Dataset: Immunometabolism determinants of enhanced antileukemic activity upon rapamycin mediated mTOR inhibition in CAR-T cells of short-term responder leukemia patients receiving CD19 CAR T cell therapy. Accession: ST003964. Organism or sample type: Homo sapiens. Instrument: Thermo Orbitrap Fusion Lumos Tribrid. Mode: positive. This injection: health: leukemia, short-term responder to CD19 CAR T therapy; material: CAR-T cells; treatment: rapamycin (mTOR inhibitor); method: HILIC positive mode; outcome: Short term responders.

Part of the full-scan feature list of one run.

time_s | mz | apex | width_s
595 | 322.8748 | 1.8e5 | 3
595 | 212.8519 | 1.8e5 | 11
595 | 405.9657 | 1.6e5 | 3
595 | 684.7877 | 1.5e5 | 5
595 | 701.4086 | 1.5e5 | 5
595 | 206.9820 | 1.4e5 | 5
595 | 486.8377 | 1.4e5 | 5
595 | 178.1227 | 1.4e5 | 43
595 | 96.9277 | 1.2e5 | 11
595 | 434.8677 | 1.3e6 | 4
595 | 208.0137 | 1.2e6 | 6
595 | 122.9245 | 1.0e6 | 4
595 | 512.8741 | 9.7e5 | 4
595 | 79.9897 | 9.7e5 | 4
595 | 416.8558 | 9.0e5 | 4
595 | 514.8324 | 8.9e5 | 4
595 | 312.9023 | 4.9e5 | 7
595 | 610.8510 | 4.6e5 | 4
595 | 728.7993 | 2.9e5 | 3
595 | 178.2864 | 2.3e5 | 5
595 | 292.8819 | 2.1e5 | 6
595 | 612.8495 | 2.1e5 | 5
595 | 504.8036 | 2.0e5 | 5
595 | 330.7880 | 1.6e5 | 8
595 | 166.9507 | 1.6e5 | 5
595 | 710.7860 | 1.6e5 | 3
595 | 77.9264 | 1.6e5 | 5
595 | 412.8758 | 1.5e5 | 4
595 | 298.9866 | 1.4e5 | 5
595 | 708.8281 | 1.3e5 | 4
595 | 602.7811 | 1.3e5 | 4
595 | 588.8604 | 1.3e5 | 5
595 | 210.8729 | 1.3e5 | 5
595 | 83.7225 | 1.3e5 | 3
596 | 156.0421 | 1.0e6 | 6
596 | 112.8957 | 9.1e5 | 8
596 | 294.9296 | 8.6e5 | 9
596 | 305.9908 | 4.8e5 | 5
596 | 470.8061 | 3.0e5 | 6
596 | 114.8929 | 2.8e5 | 15
596 | 189.0524 | 2.8e5 | 8
596 | 490.8829 | 2.3e5 | 5
596 | 210.0118 | 2.0e5 | 5
596 | 410.8793 | 1.9e5 | 7
596 | 375.0981 | 1.8e5 | 5
596 | 666.7600 | 1.7e5 | 4
596 | 501.9448 | 1.6e5 | 5
596 | 302.9045 | 1.5e5 | 5
596 | 433.8459 | 1.3e5 | 5
596 | 81.9878 | 1.1e5 | 6
597 | 394.9044 | 2.0e5 | 6
597 | 178.8735 | 4.9e5 | 10
597 | 296.9277 | 1.6e5 | 4
598 | 94.9296 | 7.5e5 | 10
598 | 233.0789 | 5.8e5 | 9
598 | 261.0306 | 2.3e5 | 7
598 | 277.1048 | 2.1e5 | 11
598 | 120.9662 | 1.7e5 | 4
598 | 132.1019 | 8.3e5 | 5
598 | 223.0749 | 2.9e5 | 7
598 | 196.9524 | 2.3e5 | 14
598 | 265.1773 | 2.2e5 | 26
598 | 164.1281 | 2.2e5 | 4
598 | 386.8172 | 1.3e5 | 3
599 | 86.0964 | 7.2e5 | 6
599 | 145.1084 | 1.3e5 | 11
600 | 81.0447 | 5.5e5 | 13
600 | 176.1395 | 2.0e5 | 13
600 | 274.9208 | 1.2e5 | 5
600 | 124.0869 | 5.2e5 | 3
601 | 179.0353 | 1.4e6 | 26
601 | 112.8957 | 6.9e5 | 5
601 | 130.1590 | 4.4e5 | 4
601 | 139.9147 | 3.6e5 | 19
601 | 102.1277 | 1.0e6 | 27
601 | 119.1260 | 1.7e5 | 27
602 | 194.8549 | 3.9e5 | 13
602 | 124.0869 | 5.3e5 | 2
602 | 100.0869 | 4.4e5 | 5
602 | 89.0345 | 2.5e5 | 5
602 | 122.0812 | 2.3e5 | 5
602 | 278.9545 | 1.4e5 | 29
603 | 160.9014 | 4.7e5 | 11
604 | 97.0760 | 2.0e5 | 10
604 | 164.0069 | 1.2e5 | 25
604 | 83.0604 | 1.5e6 | 11
604 | 100.0869 | 4.0e5 | 6
605 | 130.1590 | 4.8e5 | 5
605 | 160.1081 | 2.4e5 | 8
606 | 124.0869 | 6.0e5 | 4
606 | 88.0757 | 3.5e5 | 7
606 | 89.0346 | 3.4e5 | 7
606 | 144.9275 | 1.4e5 | 17
608 | 179.0485 | 1.3e5 | 6
608 | 178.8810 | 1.3e5 | 20
608 | 96.9218 | 1.2e5 | 23
609 | 83.0604 | 1.5e6 | 8
609 | 124.0869 | 6.6e5 | 3
609 | 86.0964 | 3.4e5 | 17
609 | 102.0549 | 2.9e5 | 43
609 | 158.1288 | 1.2e5 | 6
610 | 122.0812 | 6.2e5 | 8
610 | 130.1590 | 5.1e5 | 5
610 | 202.2166 | 2.1e5 | 29
611 | 81.0447 | 5.1e5 | 2
611 | 150.0584 | 2.9e5 | 7
611 | 239.1491 | 1.5e5 | 27
611 | 131.1179 | 1.2e5 | 17
611 | 88.0757 | 3.8e5 | 16
611 | 89.0345 | 2.8e5 | 5
611 | 328.9970 | 1.8e5 | 9
611 | 101.0709 | 1.4e5 | 29
612 | 199.9990 | 1.3e5 | 26
613 | 124.0869 | 6.5e5 | 5
613 | 139.1230 | 2.3e5 | 28
613 | 95.0603 | 2.6e5 | 4
613 | 157.1084 | 1.2e5 | 26
614 | 275.0674 | 6.8e5 | 10
614 | 291.0415 | 6.2e5 | 9
614 | 97.0760 | 2.4e5 | 18
614 | 125.1073 | 7.7e5 | 26
614 | 252.0198 | 4.8e5 | 26
614 | 313.0233 | 4.4e5 | 12
614 | 147.0764 | 3.9e5 | 20
614 | 152.0473 | 1.6e5 | 29
614 | 197.1284 | 1.2e5 | 26
616 | 297.0494 | 2.4e5 | 13
616 | 154.0050 | 1.2e5 | 22
616 | 128.0818 | 1.9e5 | 22
616 | 91.0502 | 1.8e5 | 17
616 | 136.0618 | 1.5e5 | 25
616 | 229.0038 | 1.3e5 | 24
617 | 158.1539 | 1.5e5 | 27
617 | 332.0587 | 1.3e5 | 12
617 | 118.0862 | 1.1e6 | 7
617 | 81.0447 | 5.0e5 | 7
618 | 92.0369 | 2.2e5 | 20
618 | 721.5063 | 1.6e5 | 27
619 | 83.0603 | 1.4e6 | 11
619 | 257.0567 | 7.2e5 | 9
619 | 124.0869 | 6.8e5 | 5
619 | 273.0306 | 5.8e5 | 8
619 | 139.9879 | 3.4e5 | 26
619 | 204.0197 | 1.2e5 | 23
620 | 200.0046 | 1.5e5 | 25
620 | 200.9966 | 8.4e5 | 27
620 | 124.0869 | 5.8e5 | 5
620 | 165.0509 | 4.4e5 | 26
620 | 157.9746 | 3.2e5 | 26
620 | 85.0283 | 2.9e5 | 4
620 | 175.0012 | 2.1e5 | 25
620 | 210.9931 | 1.9e5 | 26
620 | 205.9824 | 1.9e5 | 5
620 | 663.4535 | 1.6e5 | 29
620 | 202.9942 | 1.3e5 | 25
620 | 159.9700 | 1.3e5 | 26
621 | 200.0230 | 8.4e5 | 26
621 | 228.0198 | 3.9e5 | 25
621 | 104.0706 | 1.4e5 | 11
622 | 95.0603 | 2.7e5 | 12
622 | 138.0913 | 1.5e5 | 28
622 | 141.9833 | 1.3e5 | 19
622 | 225.2075 | 5.6e5 | 13
622 | 130.1590 | 5.4e5 | 8
622 | 151.0965 | 4.4e5 | 33
622 | 194.1175 | 1.9e5 | 22
622 | 190.0086 | 1.7e5 | 5
622 | 168.1230 | 1.4e5 | 29
623 | 122.0811 | 8.0e5 | 14
623 | 158.0124 | 5.4e5 | 25
623 | 131.1177 | 3.0e5 | 2
623 | 276.1012 | 5.6e5 | 5
623 | 298.0834 | 1.9e5 | 5
623 | 97.9913 | 1.4e5 | 21
624 | 307.1855 | 2.8e5 | 2
624 | 247.0939 | 2.2e5 | 17
624 | 295.0959 | 1.7e5 | 2
624 | 239.1061 | 1.5e5 | 15
624 | 337.1428 | 1.3e5 | 13
624 | 288.2535 | 1.3e5 | 24
624 | 208.1269 | 1.2e5 | 2
625 | 118.0862 | 1.1e6 | 4
625 | 203.0526 | 9.4e5 | 2
625 | 102.1277 | 8.7e5 | 6
625 | 79.1247 | 5.9e5 | 2
625 | 242.0774 | 5.7e5 | 4
625 | 81.0447 | 4.7e5 | 10
625 | 329.1674 | 4.4e5 | 2
625 | 224.1047 | 2.9e5 | 3
625 | 349.2337 | 2.6e5 | 2
625 | 187.0577 | 2.4e5 | 3
625 | 330.2392 | 2.4e5 | 2
625 | 244.0728 | 2.1e5 | 3
625 | 114.0662 | 2.0e5 | 6
625 | 72.0807 | 1.6e5 | 3
625 | 331.1628 | 1.6e5 | 2
625 | 265.1312 | 1.4e5 | 3
625 | 125.1303 | 1.1e6 | 4
625 | 187.1441 | 1.0e6 | 4
625 | 430.1616 | 2.6e5 | 4
625 | 107.9667 | 2.6e5 | 4
625 | 127.1335 | 2.5e5 | 3
625 | 83.0683 | 2.2e5 | 2
625 | 162.9069 | 2.2e5 | 10
626 | 274.0831 | 9.4e5 | 3
626 | 186.0744 | 8.8e5 | 2
626 | 133.9824 | 8.3e5 | 4
626 | 328.0896 | 4.6e5 | 2
626 | 359.1244 | 3.2e5 | 4
626 | 128.9535 | 9.6e5 | 9
626 | 226.9879 | 8.6e5 | 4
626 | 358.0676 | 7.9e5 | 2
626 | 262.9816 | 6.1e5 | 4
626 | 410.0927 | 4.4e5 | 2
627 | 202.9693 | 8.3e5 | 2
627 | 173.0784 | 3.1e5 | 3
628 | 826.1239 | 1.3e6 | 2
628 | 538.9692 | 6.2e5 | 7
628 | 269.9946 | 1.0e6 | 5
628 | 242.0375 | 8.2e5 | 7
628 | 344.9844 | 7.0e5 | 3
628 | 526.9878 | 6.3e5 | 7
629 | 106.9965 | 1.3e6 | 6
629 | 104.9979 | 1.1e6 | 5
629 | 597.5121 | 8.3e5 | 4
629 | 488.0466 | 1.5e6 | 6
629 | 761.5175 | 1.4e6 | 3
629 | 556.0085 | 1.1e6 | 5
629 | 884.0203 | 1.1e6 | 4
629 | 406.0437 | 1.1e6 | 6
629 | 570.0494 | 1.0e6 | 6
629 | 567.9895 | 8.7e5 | 6
629 | 244.9539 | 7.1e5 | 8
629 | 108.2505 | 6.8e5 | 6
629 | 128.7513 | 6.4e5 | 5
629 | 128.7537 | 4.9e5 | 5
629 | 456.9657 | 4.5e5 | 3
630 | 178.2872 | 1.3e6 | 3
630 | 75.4458 | 7.8e5 | 5
630 | 108.2526 | 6.5e5 | 5
630 | 75.4470 | 6.5e5 | 4
630 | 284.9932 | 4.9e5 | 7
630 | 264.3190 | 4.2e5 | 5
630 | 273.8030 | 4.1e5 | 6
630 | 664.9984 | 1.1e6 | 6
630 | 843.5192 | 8.1e5 | 4
630 | 584.9832 | 8.1e5 | 6
630 | 87.7512 | 5.9e5 | 6
630 | 747.0004 | 5.6e5 | 4
630 | 90.9767 | 5.5e5 | 4
630 | 146.0189 | 5.2e5 | 7
631 | 518.0154 | 8.5e5 | 5
631 | 87.7497 | 6.9e5 | 6
631 | 625.9851 | 6.8e5 | 5
631 | 283.0143 | 6.4e5 | 6
631 | 255.9862 | 6.3e5 | 7
632 | 666.9862 | 5.8e5 | 6
632 | 721.0018 | 1.2e6 | 7
632 | 543.9816 | 9.0e5 | 4
633 | 292.9600 | 1.0e6 | 8
633 | 297.9889 | 1.0e6 | 8
633 | 374.9627 | 9.0e5 | 8
633 | 366.9755 | 5.7e5 | 2
633 | 81.0447 | 5.3e5 | 7
633 | 803.0053 | 5.1e5 | 3
633 | 448.9785 | 3.8e5 | 2
633 | 662.0040 | 1.3e6 | 2
633 | 173.0784 | 4.1e5 | 13
634 | 562.9913 | 1.1e6 | 2
634 | 344.9845 | 7.0e5 | 10
634 | 644.9941 | 5.6e5 | 2
634 | 202.9693 | 4.5e5 | 10
634 | 359.1244 | 2.4e5 | 3
634 | 400.9818 | 2.1e5 | 3
634 | 362.9574 | 2.0e5 | 8
634 | 140.0682 | 1.9e5 | 3
634 | 310.2354 | 1.8e5 | 4
634 | 118.1226 | 1.3e6 | 3
634 | 108.0114 | 4.7e5 | 3
634 | 104.9964 | 4.0e5 | 6
634 | 627.9847 | 3.7e5 | 2
634 | 268.0963 | 3.4e5 | 5
634 | 95.0604 | 2.6e5 | 8
634 | 357.9532 | 1.9e5 | 5
634 | 209.9783 | 1.8e5 | 5
634 | 127.0189 | 1.7e5 | 3
634 | 290.0787 | 1.6e5 | 3
635 | 251.0367 | 1.4e6 | 3
635 | 441.9969 | 1.4e6 | 3
635 | 398.0331 | 1.3e6 | 3
635 | 149.9997 | 6.6e5 | 3
635 | 143.0485 | 6.5e5 | 3
635 | 545.9819 | 5.8e5 | 3
635 | 610.9751 | 4.5e5 | 2
635 | 523.0477 | 3.6e5 | 2
635 | 127.0213 | 3.5e5 | 3
635 | 273.0185 | 3.0e5 | 3
635 | 545.0297 | 2.8e5 | 2
635 | 588.9931 | 2.7e5 | 2
635 | 567.0111 | 2.4e5 | 2
635 | 185.9599 | 2.3e5 | 4
635 | 296.9960 | 1.9e5 | 3
635 | 422.0110 | 1.7e5 | 2
635 | 356.9750 | 1.5e5 | 4
635 | 80.1310 | 1.1e6 | 8
635 | 465.9749 | 2.0e5 | 2
636 | 133.9824 | 1.0e6 | 6
636 | 125.1074 | 4.0e5 | 5
636 | 427.9754 | 2.1e5 | 3
636 | 102.0550 | 1.5e5 | 23
636 | 329.0057 | 1.2e5 | 7
637 | 217.1047 | 7.5e5 | 66
637 | 280.9791 | 3.6e5 | 5
637 | 118.0862 | 3.3e5 | 7
637 | 362.9822 | 3.2e5 | 5
637 | 291.9817 | 2.7e5 | 6
637 | 145.9856 | 1.3e5 | 22
637 | 100.1121 | 1.2e5 | 22
637 | 140.0019 | 5.3e5 | 5
637 | 86.0964 | 2.8e5 | 10
637 | 104.9881 | 1.7e5 | 5
638 | 133.9824 | 1.4e6 | 2
638 | 128.9534 | 8.1e5 | 3
638 | 147.9982 | 2.4e5 | 6
638 | 192.0243 | 2.0e5 | 4
638 | 271.9731 | 2.0e5 | 5
639 | 262.9816 | 7.7e5 | 10
639 | 226.9880 | 4.6e5 | 6
639 | 105.9956 | 4.4e5 | 4
639 | 130.1590 | 3.7e5 | 10
639 | 164.9300 | 1.5e5 | 6
639 | 155.9644 | 1.4e5 | 5
639 | 274.0275 | 1.3e5 | 3
639 | 215.9856 | 1.2e5 | 6
639 | 312.0046 | 1.2e5 | 7
639 | 181.0335 | 6.3e5 | 7
640 | 180.9785 | 4.1e5 | 9
640 | 162.0138 | 2.4e5 | 5
640 | 107.9668 | 1.6e5 | 5
640 | 244.0170 | 1.2e5 | 3
641 | 179.0353 | 1.5e6 | 7
641 | 256.0169 | 8.9e5 | 2
641 | 140.0019 | 6.6e5 | 8
641 | 338.0199 | 5.3e5 | 2
641 | 195.9957 | 2.2e5 | 2
642 | 271.0079 | 9.5e5 | 2
642 | 340.0292 | 8.3e5 | 3
642 | 353.0106 | 3.7e5 | 2
642 | 299.9981 | 2.9e5 | 3
642 | 285.0071 | 2.0e5 | 3
642 | 258.9914 | 1.2e5 | 4
642 | 325.0383 | 6.5e5 | 4
642 | 278.0162 | 2.4e5 | 7
642 | 92.0369 | 2.2e5 | 39
642 | 335.0430 | 1.8e5 | 5
642 | 303.0566 | 1.6e5 | 3
642 | 502.0168 | 1.5e5 | 6
643 | 80.1310 | 6.7e5 | 4
643 | 125.1073 | 6.7e5 | 6
643 | 118.0863 | 4.1e5 | 23
643 | 336.0014 | 3.6e5 | 6
643 | 506.0445 | 3.1e5 | 4
643 | 314.0196 | 2.6e5 | 5
643 | 491.0535 | 1.8e5 | 3
643 | 152.0473 | 1.6e5 | 19
643 | 371.1011 | 1.2e5 | 15
643 | 469.0719 | 1.2e5 | 3
643 | 359.1244 | 2.6e5 | 5
643 | 370.9943 | 2.2e5 | 7
643 | 484.0627 | 1.3e5 | 4
643 | 480.0340 | 1.3e5 | 6
643 | 156.1132 | 1.2e5 | 6
644 | 74.0964 | 1.4e6 | 24
644 | 106.0862 | 9.5e5 | 6
644 | 166.0167 | 3.8e5 | 5
644 | 122.0811 | 3.7e5 | 4
644 | 310.0505 | 3.0e5 | 5
644 | 430.1616 | 1.6e5 | 6
644 | 145.0972 | 1.6e5 | 5
644 | 325.2122 | 1.5e5 | 4
644 | 138.0914 | 1.2e5 | 18
645 | 521.0356 | 1.4e6 | 7
645 | 81.0447 | 5.1e5 | 4
645 | 261.0880 | 4.7e5 | 6
645 | 305.0398 | 3.4e5 | 5
645 | 332.0323 | 3.1e5 | 7
645 | 349.0124 | 3.1e5 | 6
645 | 182.9969 | 3.0e5 | 6
645 | 202.0325 | 2.7e5 | 5
645 | 327.0307 | 2.3e5 | 6
645 | 97.0760 | 2.1e5 | 51
645 | 449.0729 | 2.0e5 | 5
645 | 354.0141 | 2.0e5 | 7
645 | 204.9788 | 1.5e5 | 11
645 | 498.0476 | 1.4e5 | 6
645 | 477.0718 | 8.3e5 | 5
645 | 125.1073 | 7.8e5 | 30
645 | 124.0869 | 4.7e5 | 12
645 | 665.0689 | 3.5e5 | 5
645 | 173.1285 | 3.0e5 | 5
